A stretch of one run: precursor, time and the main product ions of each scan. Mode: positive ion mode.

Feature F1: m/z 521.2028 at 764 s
large [> 15 %]	267.0775 311.0692 475.1962
small [≤ 15 %]	133.0855 211.1444 329.0786 493.2059 504.3091

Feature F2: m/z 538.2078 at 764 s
large [> 15 %]	253.9977 418.1286 474.1856
small [≤ 15 %]	226.0005 267.0034 310.0621 311.0638 328.0744 353.0699 431.1450 476.2169 492.1936 520.1758 520.1991 520.2317

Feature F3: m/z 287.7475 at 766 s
large [> 15 %]	81.0721 123.1150 143.0933 145.0486 184.1340 202.1078 216.1266 228.1234 243.1456 245.1497 284.1870 284.6853
small [≤ 15 %]	79.0537 102.0887 124.1208 162.0779 168.1389 203.1115 218.1421 227.1330 242.1302 285.1912

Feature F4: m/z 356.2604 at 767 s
large [> 15 %]	202.1078 215.1146 253.0231 253.9980 267.0479 267.0836 267.9985 269.0578 283.0712 298.2013 310.0983 311.0663 311.2073 315.0709 339.1019 356.2655
small [≤ 15 %]	210.0065 266.9972 283.0867 310.0570 315.0548 315.1732

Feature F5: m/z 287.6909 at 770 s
large [> 15 %]	123.1166 143.0947 145.0489 202.1061 227.1428 243.1483 245.1497 284.1897
small [≤ 15 %]	81.0712 84.0807 102.0917 159.0645 162.0749 184.1318 190.1252 193.1389 203.1083 216.1237 228.1219 234.1532 250.1555 285.1839

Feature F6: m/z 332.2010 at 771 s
large [> 15 %]	123.1168 143.0946 202.1083 203.1122 216.1208 245.1499 260.1104 272.1512 285.1833 304.8371 332.1984
small [≤ 15 %]	81.0718 95.0814 190.1235 193.1366 217.8152 227.1583 260.1248 284.1813 305.1779 324.2134 327.2336

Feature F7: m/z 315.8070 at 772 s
large [> 15 %]	123.1174 143.0948 184.1317 184.1720 202.1087 243.1444 245.1472 275.0405 284.1839 285.1835 302.1986
small [≤ 15 %]	81.0713 126.0570 140.1026 145.0441 145.0508 162.0863 216.1253 226.0276 227.1285 228.1324 270.1190

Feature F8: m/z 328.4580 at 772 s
large [> 15 %]	81.0707 102.0912 123.1162 143.0930 145.0490 159.0609 184.1371 190.1232 193.1391 202.1076 216.1228 234.1811 238.9157 250.1572 265.1676 274.9247 284.1852 302.1917 324.2180
small [≤ 15 %]	162.0741 215.1154 245.1524

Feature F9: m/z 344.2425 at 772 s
large [> 15 %]	202.1041 244.1542 344.2408
small [≤ 15 %]	81.0726 102.0898 123.1146 144.0680 172.1341 184.1300 184.1649 203.1080 204.1294 216.1156 216.1376 228.1200 245.1472 246.1464 250.1415 284.1832 285.1797 302.2117 309.1454

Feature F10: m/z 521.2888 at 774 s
large [> 15 %]	202.1047 216.1227 284.6848 378.9109 391.7447 450.2834 485.2983
small [≤ 15 %]	123.1171 159.0672 184.1359 250.1546 281.0465 284.1814 285.1859 291.1929 324.2238 325.7170 383.2531 384.7446 416.2324 426.2735 485.3441

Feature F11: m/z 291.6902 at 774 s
large [> 15 %]	123.1147 136.0588 143.0942 184.1313 188.9863 190.1226 202.1071 216.1125 227.1450 243.1499 245.1228 245.1411 246.1464 250.1491 267.1711 285.1844
small [≤ 15 %]	102.0985 145.0462 193.1186 193.1369 202.1223 271.1732

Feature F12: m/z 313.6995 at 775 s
large [> 15 %]	123.1173 143.0939 145.0493 202.1075 216.1238 243.1463 245.1496 250.1550
small [≤ 15 %]	81.0713 124.1204 159.0661 162.0767 184.1330 190.1252 203.1102 217.1262 227.1393 228.1224 270.7747 271.1753 284.1866 285.1827

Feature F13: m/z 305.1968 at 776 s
large [> 15 %]	81.0727 123.1159 143.0944 202.1048 216.1203 228.1205 243.1476 245.1308 245.1483 250.1543 284.1833
small [≤ 15 %]	124.1166 145.0488 145.0592 154.0756 156.1051 162.0697 184.1311 190.1239 217.1257 265.1731 291.1932

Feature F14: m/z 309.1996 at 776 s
large [> 15 %]	123.1160 143.0955 202.1058 203.1087 216.1230 245.1474 250.1554
small [≤ 15 %]	81.0715 84.0818 124.1209 145.0484 162.0720 184.1326 190.1244 217.1239 227.1340 228.1267 243.1476 251.1528 271.1717 284.1902 285.1817

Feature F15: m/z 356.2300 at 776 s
large [> 15 %]	123.1170 143.0926 184.1365 202.1084 203.1105 216.1221 245.1509 284.1814 284.6860 285.1793 324.2172 356.2336
small [≤ 15 %]	81.0725 145.0486 156.1009 159.0599 217.1271 227.1376 250.1617 261.8338 286.1731 327.2315

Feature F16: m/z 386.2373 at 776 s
large [> 15 %]	87.0432 143.0903 202.1067 264.0992 283.1758 299.0545 345.0577 345.0806 369.2045 386.2411
small [≤ 15 %]	89.0571 133.0876 207.9997 248.9895 264.1169 284.6919 299.0336 299.0797 301.0547 317.0583

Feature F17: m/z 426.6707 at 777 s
large [> 15 %]	123.1176 143.0942 184.1329 202.1078 216.1222 245.1531 250.1575 284.1865 284.6878 285.1844 325.7208 355.8900 383.8462 384.7369 391.7452 416.2367
small [≤ 15 %]	145.0475 159.0677 228.1255 384.0478 406.2624 416.2146

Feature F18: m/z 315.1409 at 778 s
large [> 15 %]	123.1151 133.0631 202.1075 223.0604 297.1358 302.1957 315.1424
small [≤ 15 %]	129.0537 143.0947 145.0498 147.0660 156.1380 162.0771 193.1404 216.1216 227.1415 243.1510 265.1451 269.0523 284.1768 284.6875 298.1626

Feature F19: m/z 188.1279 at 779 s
large [> 15 %]	86.0986 132.1037 142.1242 170.1198 188.1301

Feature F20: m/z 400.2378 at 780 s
large [> 15 %]	123.1160 143.0936 145.0484 159.0583 184.1343 202.1048 216.1234 227.1335 227.1449 228.1191 243.1432 250.1555 284.1802 284.1917 291.1863 293.1720 300.1786 302.1574 324.2096 327.2371 384.7321
small [≤ 15 %]	313.0853

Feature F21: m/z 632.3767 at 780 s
large [> 15 %]	133.0875 543.2823 587.3288 632.3824
small [≤ 15 %]	89.0608 125.0566 155.0685 173.0848 177.1112 199.0864 239.1477 261.1308 283.1651 287.1455 305.1662 349.1799 393.2076 499.2881 543.3080 586.2663 587.2864 587.3667

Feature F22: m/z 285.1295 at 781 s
large [> 15 %]	267.1109 285.1287
small [≤ 15 %]	69.0366 116.0647 121.0611 123.1160 129.0517 147.0624 162.0799 165.0836 202.1075 203.1133 211.0862 216.1257 223.0886 245.1460 249.1127 267.0595

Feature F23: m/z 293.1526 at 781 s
large [> 15 %]	123.1194 136.0620 137.0694 187.0939 187.1101 202.1074 235.0189 243.1487 245.1614 247.1026 271.1339 275.0664 275.0930 275.1444 275.1635
small [≤ 15 %]	143.0969 145.0436 149.0203 169.0814 233.2224 258.1527 285.1587

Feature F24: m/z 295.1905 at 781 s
large [> 15 %]	123.1157 143.0929 184.1329 202.1051 216.1242 243.1442 245.1517 254.0213 284.1873
small [≤ 15 %]	81.0691 145.0509 162.0734 190.1236 227.1366 249.0481 250.1516 256.8223 271.1761 277.0812 277.1243 285.1779 295.1933

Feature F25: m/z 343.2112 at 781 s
large [> 15 %]	84.0787 102.0923 123.1152 143.0933 145.0448 193.1369 202.1054 216.1169 216.1290 250.1592 297.0659 302.2129 343.2156
small [≤ 15 %]	159.0648 187.0971 217.1203 223.8180 243.1448 252.1380 271.8375 303.1996 324.2146

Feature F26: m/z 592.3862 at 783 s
large [> 15 %]	89.0595 133.0848 170.1524 173.0931 177.1071 221.1351 337.1508 355.0639 459.2667 472.2556 541.2351 547.3360 574.8660 592.3834
small [≤ 15 %]	216.1154 265.1613 268.1679 284.1943 343.1531 444.2645 541.2028 547.3000

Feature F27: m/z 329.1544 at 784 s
large [> 15 %]	202.1045 329.1560
small [≤ 15 %]	98.9851 123.1182 143.0950 145.0524 162.0811 174.9899 183.0614 197.0773 216.1176 227.1368 243.1468 245.1534 246.1488 255.1279 271.2583 283.1011 284.1827 285.1871 311.1644 324.2101

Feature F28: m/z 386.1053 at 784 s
large [> 15 %]	123.1171 143.0941 145.0488 184.1319 202.1070 216.1236 245.1463 250.1558 284.1823 284.6870 285.1811
small [≤ 15 %]	136.0628 193.1387 217.1270 227.1418 243.1477 246.1540 312.7042 324.2126 324.2315 325.7245 386.1024

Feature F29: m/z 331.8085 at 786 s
large [> 15 %]	123.1159 143.0944 159.0673 184.1357 202.1065 216.1232 227.1400 245.1457 246.1334 250.1564 272.1751 284.1884
small [≤ 15 %]	81.0706 190.1283 203.1111 243.1486 265.1631 278.1763 285.1908 291.0146 291.2002 324.2143

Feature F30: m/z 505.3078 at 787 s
large [> 15 %]	405.2227 505.3105
small [≤ 15 %]	162.0730 173.1022 184.1708 187.1176 202.0834 202.1053 216.1135 246.1280 284.6845 300.1856 302.1985 302.2106 358.2162 385.2641 440.3090 458.2954 458.3205 458.3386 486.2463 487.2219

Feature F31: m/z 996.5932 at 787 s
large [> 15 %]	216.1191 298.1961 581.3792 782.4780 996.6061
small [≤ 15 %]	123.1163 159.0624 166.1618 202.0995 242.1476 285.1857 367.2567 499.2873 499.3097 499.3255 538.3411 568.3536 581.4307 699.4111 782.4351 782.5351 864.5386

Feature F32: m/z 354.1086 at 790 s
large [> 15 %]	269.0953 313.0849
small [≤ 15 %]	143.0962 195.1469 202.1078 267.0809 331.0952 336.1649

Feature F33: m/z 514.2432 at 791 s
large [> 15 %]	422.1599 435.1699 478.2216 496.2285
small [≤ 15 %]	379.1054 421.1569 440.1687

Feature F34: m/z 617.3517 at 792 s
large [> 15 %]	581.3778 617.3580
small [≤ 15 %]	166.1582 216.1236 298.2008 367.2541 403.2379

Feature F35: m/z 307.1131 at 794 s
large [> 15 %]	202.1081 271.1588 289.1654
small [≤ 15 %]	133.0865 137.0727 219.1528 289.1263

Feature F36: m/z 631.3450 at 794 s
large [> 15 %]	89.0585 133.0869 155.0667 155.0801 177.1121 199.0968 239.1504 287.1473 337.2025 349.1895 543.2823
small [≤ 15 %]	87.0415 89.0661 99.0468 125.0667 131.0704 175.0928 287.1589 375.2075

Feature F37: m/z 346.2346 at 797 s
large [> 15 %]	123.1147 143.0908 145.0514 184.1635 185.1279 193.1386 202.1081 228.1269 243.1490 245.1496 265.1723 284.1863 285.1821 334.7219 335.2420 346.2373
small [≤ 15 %]	81.0750 203.1090 214.0468 302.1951 328.2379 335.2274

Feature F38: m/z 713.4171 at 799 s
large [> 15 %]	216.1235 298.2026 499.3014 713.4229
small [≤ 15 %]	123.1170 159.0650 166.1594 242.1403 285.1805 367.2698 416.2308 538.3406 581.3795

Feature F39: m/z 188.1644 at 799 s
large [> 15 %]	86.0982 188.1642
small [≤ 15 %]	97.9698 132.1022 141.9612 142.9668 146.9592 156.1065 159.9684

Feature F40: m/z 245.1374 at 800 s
large [> 15 %]	245.1344
small [≤ 15 %]	70.0666 97.1013 120.0800 125.0960 143.1064 153.0921 171.1023 197.1158 197.1289 217.1337 227.1295

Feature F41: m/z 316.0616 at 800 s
large [> 15 %]	123.1161 176.0935 198.0324 202.1053 242.0197 286.0490 316.0625
small [≤ 15 %]	129.9720 143.0920 145.0466 184.1337 203.1157 216.1291 228.1266 243.0268 243.1465 245.1502 284.1913 285.1937 288.1346 298.0493 298.0721

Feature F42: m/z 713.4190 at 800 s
large [> 15 %]	216.1237 298.2018 499.2991 713.4211
small [≤ 15 %]	123.1195 159.0663 166.1574 285.1843 367.2588 459.2694 525.3167 538.3438 581.3784

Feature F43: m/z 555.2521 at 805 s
large [> 15 %]	245.1279 311.1401
small [≤ 15 %]	216.1217 217.1322 283.1444 310.0956 537.2231

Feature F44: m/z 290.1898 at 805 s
large [> 15 %]	171.1247 188.1273 202.1100 245.1269 290.1912
small [≤ 15 %]	123.1126 123.1236 128.1088 158.1165 184.1413 227.1292 230.1778 243.1448

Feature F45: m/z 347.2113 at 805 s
large [> 15 %]	123.1186 143.0968 202.1105 218.0432 271.1777 301.0464 301.0627 303.0653 329.0580
small [≤ 15 %]	184.1298 189.1280 193.1372 203.1069 212.1572 216.1321 227.1390 250.9985 260.1402 272.1666 284.1800 311.1510 345.2335

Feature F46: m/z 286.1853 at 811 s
large [> 15 %]	123.1165 179.1234 202.1082 216.1218 226.0499 268.1129
small [≤ 15 %]	70.0671 74.0640 143.0969 145.0520 198.1286 212.9350 226.0715 227.1399 228.1169 243.1577 244.9408 245.0389 245.1290 245.1477 251.1232 268.1725

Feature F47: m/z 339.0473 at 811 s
large [> 15 %]	81.0718 123.1175 143.0937 145.0502 202.1067 203.1097 216.1201 228.1217 243.1460 245.1490 284.1849 298.1647 302.1927 324.2165
small [≤ 15 %]	101.0589 184.1333 193.1403 227.1323 251.0870 265.1704 285.1882 321.1882

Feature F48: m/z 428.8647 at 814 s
large [> 15 %]	236.1149 241.0273 251.0873 337.0914 341.0136 341.0309 411.1858
small [≤ 15 %]	143.0893 145.0484 147.0623 173.0927 235.1277 261.0613 284.1750 329.1809 333.1064 383.0955 383.1132 383.3010 411.1077 411.1209

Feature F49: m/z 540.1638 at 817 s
large [> 15 %]	260.0341 302.0432 406.0909
small [≤ 15 %]	225.0221 242.0220 242.0378 243.0297 244.0453 272.0363 284.0387 298.0512 303.0455 303.0597 314.0396 328.0661 340.0645 346.0763 352.0713 375.0700 388.0770 388.0992 540.1698

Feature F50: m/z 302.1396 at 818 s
large [> 15 %]	125.0956 171.1014 202.1090 208.0848 227.0583 245.0882 284.0396
small [≤ 15 %]	97.1007 114.0957 123.1165 143.0923 145.0423 153.0972 209.0455 226.0171 245.0651 266.0259

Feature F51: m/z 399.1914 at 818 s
large [> 15 %]	211.0923 381.1777 399.1871
small [≤ 15 %]	193.0721 229.0898

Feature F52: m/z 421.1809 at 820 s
large [> 15 %]	383.1637 401.1757
small [≤ 15 %]	171.0995 233.0763 337.1603 341.1239 359.1341

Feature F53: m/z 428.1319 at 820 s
large [> 15 %]	410.1255 428.1363
small [≤ 15 %]	123.1186 166.0816 194.0275 202.1087 211.0905 213.0531 214.1073 235.1012 251.0348 300.0478 340.0095 350.1124 351.1067 351.1182 364.1130 368.1119 382.1146 382.1363 387.1907 392.1203

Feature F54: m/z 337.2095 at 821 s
large [> 15 %]	123.1160 143.0935 145.0484 202.1072 216.1243 228.1243 243.1461 245.1498 250.1523
small [≤ 15 %]	124.1153 184.1342 190.1253 227.1377 233.0735 256.1524 261.8333 265.8320 284.1859 291.0539 319.1737 324.2214 327.2392

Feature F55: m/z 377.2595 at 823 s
large [> 15 %]	171.1015 193.1388 202.1073 377.2593
small [≤ 15 %]	102.0911 123.1170 145.0480 189.1085 203.1080 215.1171 216.1264 231.0527 286.1746 289.0912 302.1943 331.0750 345.2417 346.2342 359.0760 359.1835 370.2227 370.2498

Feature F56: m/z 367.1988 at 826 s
large [> 15 %]	89.0628 123.1152 133.0874 143.0954 144.0769 145.0486 202.1082 216.1181 245.1558 321.1191 324.2164 331.1974 360.1702 367.1940
small [≤ 15 %]	142.1209 173.1204 188.1026 228.1172 239.1537 285.1847 298.1711 349.1956

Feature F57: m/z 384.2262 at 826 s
large [> 15 %]	123.1176 143.0959 145.0503 173.1112 202.1055 239.1465 245.1483 250.0331 284.1836 320.0046 324.2211 346.1413 348.1874 366.1907 367.2591
small [≤ 15 %]	159.0667 207.0858 216.1247 228.0631 285.1768 366.1496 367.2267

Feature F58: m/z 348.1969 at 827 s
large [> 15 %]	120.0595 123.1133 202.1016 227.1582
small [≤ 15 %]	70.8884 81.0722 123.1217 151.1123 271.1794

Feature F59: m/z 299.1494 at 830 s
large [> 15 %]	69.0355 107.0860 129.0534 135.0799 147.0629 154.0714 165.0741 271.1207 283.0495
small [≤ 15 %]	83.0513 103.0378 119.0884 123.1197 133.0659 168.0505 186.9976 254.1023 267.0207 281.0531 281.0940 281.1461 284.1370

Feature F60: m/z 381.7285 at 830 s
large [> 15 %]	123.1145 133.0848 143.0951 145.0524 190.7924 202.1053 202.1248 203.1109 216.1241 217.1241 245.1435 246.1510 250.1532 284.1884 309.8466 310.1854 324.2237 325.2267 346.1433 347.1624 360.1715 373.2048

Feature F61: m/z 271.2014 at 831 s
large [> 15 %]	229.2158 253.0925 271.2007
small [≤ 15 %]	70.0674 117.0868 123.1211 145.0444 169.1359 174.1474 181.0296 183.0488 188.9894 202.0995 202.1188 207.1326 213.1587 215.1749 225.1546 229.0874 230.0469 253.1355 253.1866

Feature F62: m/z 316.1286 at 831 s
large [> 15 %]	154.0731 298.1166 316.1291
small [≤ 15 %]	125.0703 132.0428 146.0594 152.0723 162.0576 167.0812 173.0721 179.0800 185.0700 191.0823 195.0800 202.1056 252.1158 253.1027 270.1195 282.1215 286.1957 288.1436 299.1212

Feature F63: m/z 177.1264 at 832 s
large [> 15 %]	61.0311 89.0618 177.1286

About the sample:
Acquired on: TripleTOF 5600
Run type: pooled QC
Method: TripleTOF 5600+ positive, Phenyl-Hexyl nanoLC
Data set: Untargeted Metabolomics of cell-free extracts from Aspergillus sydowii grown under low- and high-salt conditions
